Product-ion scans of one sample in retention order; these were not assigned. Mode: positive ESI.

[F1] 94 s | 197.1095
++++ [>70%] | 154.051
+++ [30-70%] | 70.032; 124.086
++ [10-30%] | 169.112; 197.110; 98.030; 153.043; 141.114; 72.048; 138.042; 100.047
+ [<10%] | 155.055; 137.046; 111.999

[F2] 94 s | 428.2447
++++ [>70%] | 169.112; 155.059
+++ [30-70%] | 127.061; 272.147
++ [10-30%] | 197.109; 254.135; 70.032; 226.138; 329.172; 129.077; 175.088
+ [<10%] | 170.115; 157.074; 156.061

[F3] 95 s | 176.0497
++++ [>70%] | 108.016
++ [10-30%] | 133.027; 176.050; 148.052; 146.037; 134.035; 120.054
+ [<10%] | 81.001; 80.017; 147.043; 126.029; 109.021; 132.055; 118.037

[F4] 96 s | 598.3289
++++ [>70%] | 598.329
++ [10-30%] | 430.188; 379.202; 268.125; 129.077; 260.110; 155.059
+ [<10%] | 308.123; 171.056; 127.061; 407.196; 226.103; 163.017; 286.126

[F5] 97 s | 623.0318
++++ [>70%] | 540.004; 623.032
+++ [30-70%] | 477.985; 558.014
++ [10-30%] | 475.989; 393.963; 455.982; 413.970; 415.965; 331.943
+ [<10%] | 541.007; 351.952; 189.068; 286.127

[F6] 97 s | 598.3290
++++ [>70%] | 598.329
++ [10-30%] | 430.187; 379.202; 155.059; 260.110; 268.127; 129.077
+ [<10%] | 308.124; 171.055; 407.197; 163.016; 127.061; 226.102; 495.298

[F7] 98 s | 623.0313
++++ [>70%] | 540.004; 623.032
+++ [30-70%] | 477.985; 558.014
++ [10-30%] | 475.989; 393.964; 455.982; 413.970; 415.967; 331.943
+ [<10%] | 351.951; 541.006; 289.931; 457.979

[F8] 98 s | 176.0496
++++ [>70%] | 108.016
+++ [30-70%] | 133.027; 176.050
++ [10-30%] | 134.035; 148.052; 120.054; 81.002; 146.035; 147.044
+ [<10%] | 107.045; 109.020; 103.025; 126.030; 118.038

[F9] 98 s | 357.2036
++++ [>70%] | 163.017
++ [10-30%] | 135.019; 145.005; 98.946; 127.061; 110.043; 155.059
+ [<10%] | 129.077; 164.020; 331.107; 117.007; 70.032; 86.065; 313.095

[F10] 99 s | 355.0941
++++ [>70%] | 163.017
++ [10-30%] | 135.019; 145.005; 127.061; 98.946; 155.059; 164.020
+ [<10%] | 70.032; 117.007; 331.107; 110.043; 116.959; 313.096; 86.066

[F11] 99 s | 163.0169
++++ [>70%] | 89.009
++ [10-30%] | 117.006; 133.028; 135.018; 96.014; 62.989; 134.035
+ [<10%] | 147.044; 146.041; 105.012; 77.007; 103.025; 130.038; 120.054

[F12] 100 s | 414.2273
++++ [>70%] | 110.043; 156.054; 127.061; 187.088
+++ [30-70%] | 155.059; 331.107; 120.055; 70.032; 129.076; 86.066; 136.051; 244.114; 143.094; 313.096

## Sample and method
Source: Paenibacillus
Mass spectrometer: impact HD
Material: bacterial culture extract
Time: 48 h
Medium: Nutrient Broth
Treatment: coffee extract
Study: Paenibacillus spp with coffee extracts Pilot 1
